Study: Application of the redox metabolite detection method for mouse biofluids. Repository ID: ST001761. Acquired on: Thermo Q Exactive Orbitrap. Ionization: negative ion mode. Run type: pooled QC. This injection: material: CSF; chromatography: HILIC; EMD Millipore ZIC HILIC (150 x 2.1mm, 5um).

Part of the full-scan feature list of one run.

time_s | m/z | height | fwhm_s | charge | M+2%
796 | 193.008 | 3.9e4 | 7 | - | -
796 | 253.003 | 3.8e4 | 4 | - | -
798 | 143.108 | 6.6e5 | 31 | - | -
798 | 156.944 | 1.9e5 | 37 | - | -
800 | 89.025 | 3.6e5 | 20 | - | -
800 | 115.077 | 3.4e5 | 9 | 1 | -
800 | 87.045 | 1.4e5 | 59 | - | -
800 | 80.965 | 1.2e5 | 50 | - | -
800 | 110.025 | 1.1e5 | 55 | - | -
800 | 140.979 | 1.1e5 | 77 | - | -
800 | 185.083 | 4.2e4 | 58 | - | -
803 | 133.945 | 4.6e4 | 292 | - | -
805 | 173.959 | 5.2e4 | 58 | - | -
805 | 114.937 | 4.9e4 | 20 | - | -
805 | 170.030 | 4.7e4 | 63 | - | -
807 | 96.978 | 6.6e4 | 9 | - | -
807 | 254.016 | 4.7e4 | 23 | - | -
809 | 115.077 | 3.5e5 | 13 | - | -
809 | 129.093 | 1.5e5 | 52 | 1 | -
810 | 426.939 | 3.7e4 | 20 | - | -
811 | 128.997 | 1.8e5 | 31 | - | -
811 | 334.898 | 4.1e4 | 80 | - | -
813 | 345.059 | 5.9e4 | 19 | 1 | -
814 | 162.961 | 1.3e5 | 28 | - | -
816 | 123.903 | 7.6e4 | 155 | - | -
818 | 89.025 | 3.5e5 | 11 | - | -
818 | 128.036 | 2.4e5 | 31 | - | -
818 | 147.031 | 2.2e5 | 24 | - | -
818 | 76.970 | 1.9e5 | 33 | - | -
818 | 117.020 | 1.5e5 | 35 | - | -
819 | 359.046 | 4.9e4 | 9 | - | -
820 | 206.951 | 1.0e5 | 130 | - | -
820 | 94.993 | 1.0e5 | 55 | - | -
820 | 244.907 | 4.2e4 | 70 | - | -
822 | 162.961 | 1.4e5 | 9 | - | -
825 | 89.025 | 3.2e5 | 13 | - | -
825 | 177.030 | 1.2e5 | 9 | - | -
825 | 73.030 | 8.9e4 | 25 | - | -
825 | 259.986 | 3.8e4 | 4 | - | -
826 | 257.983 | 8.8e4 | 6 | - | -
827 | 135.972 | 3.9e5 | 9 | - | -
827 | 121.030 | 3.2e5 | 15 | - | -
827 | 136.041 | 4.9e4 | 269 | - | -
827 | 152.037 | 3.7e4 | 58 | - | -
827 | 280.907 | 3.7e4 | 11 | - | -
829 | 147.031 | 2.0e5 | 19 | - | -
829 | 80.966 | 1.1e5 | 11 | - | -
829 | 294.906 | 5.9e4 | 119 | - | -
831 | 128.036 | 1.9e5 | 13 | - | -
831 | 76.971 | 1.7e5 | 9 | - | -
831 | 117.020 | 1.5e5 | 9 | - | -
831 | 95.981 | 1.1e5 | 16 | - | -
831 | 105.020 | 1.1e5 | 13 | - | -
831 | 93.036 | 9.7e4 | 18 | - | -
831 | 213.983 | 9.6e4 | 37 | - | -
831 | 96.978 | 8.3e4 | 20 | - | -
831 | 442.935 | 6.7e4 | 21 | 1 | -
831 | 204.915 | 6.6e4 | 49 | - | -
833 | 347.030 | 4.8e4 | 16 | - | -
833 | 114.937 | 4.7e4 | 38 | - | -
833 | 146.026 | 3.9e4 | 58 | - | -
834 | 257.984 | 8.6e4 | 4 | - | -
834 | 426.941 | 4.3e4 | 4 | - | -
835 | 166.056 | 6.9e4 | 17 | - | -
838 | 135.031 | 5.6e5 | 15 | - | -
838 | 128.037 | 2.1e5 | 6 | - | -
838 | 90.972 | 1.7e5 | 6 | - | -
838 | 128.999 | 1.6e5 | 7 | - | -
838 | 154.949 | 1.4e5 | 130 | - | -
838 | 87.046 | 1.2e5 | 7 | - | -
840 | 115.005 | 3.5e5 | 6 | - | -
840 | 351.062 | 2.6e5 | 7 | - | -
840 | 115.041 | 1.2e5 | 54 | - | -
840 | 571.006 | 7.7e4 | 9 | - | -
840 | 259.989 | 4.9e4 | 5 | - | -
841 | 306.990 | 3.2e5 | 4 | 1 | -
841 | 257.985 | 1.4e5 | 4 | - | -
841 | 175.022 | 2.8e5 | 7 | - | -
841 | 175.034 | 2.2e5 | 7 | - | -
841 | 175.037 | 1.3e5 | 5 | - | -
841 | 94.984 | 1.0e5 | 5 | - | -
841 | 140.966 | 6.3e4 | 314 | - | -
841 | 91.025 | 3.8e4 | 7 | - | -
841 | 137.026 | 3.7e4 | 32 | - | -
843 | 172.959 | 4.8e5 | 80 | - | -
843 | 228.933 | 1.7e5 | 52 | - | -
843 | 162.962 | 1.3e5 | 19 | - | -
843 | 232.927 | 9.4e4 | 6 | - | -
843 | 153.114 | 6.7e4 | 10 | - | -
843 | 184.969 | 5.0e4 | 49 | - | -
844 | 143.109 | 6.6e5 | 21 | - | -
844 | 115.078 | 3.8e5 | 8 | - | -
844 | 171.140 | 3.0e5 | 81 | - | -
844 | 89.025 | 2.7e5 | 9 | - | -
844 | 145.100 | 2.5e5 | 22 | - | -
844 | 101.062 | 1.5e5 | 12 | - | -
844 | 129.094 | 1.5e5 | 11 | - | -
844 | 105.021 | 1.2e5 | 16 | - | -
846 | 135.972 | 5.4e5 | 8 | - | -
846 | 135.031 | 4.3e5 | 5 | - | -
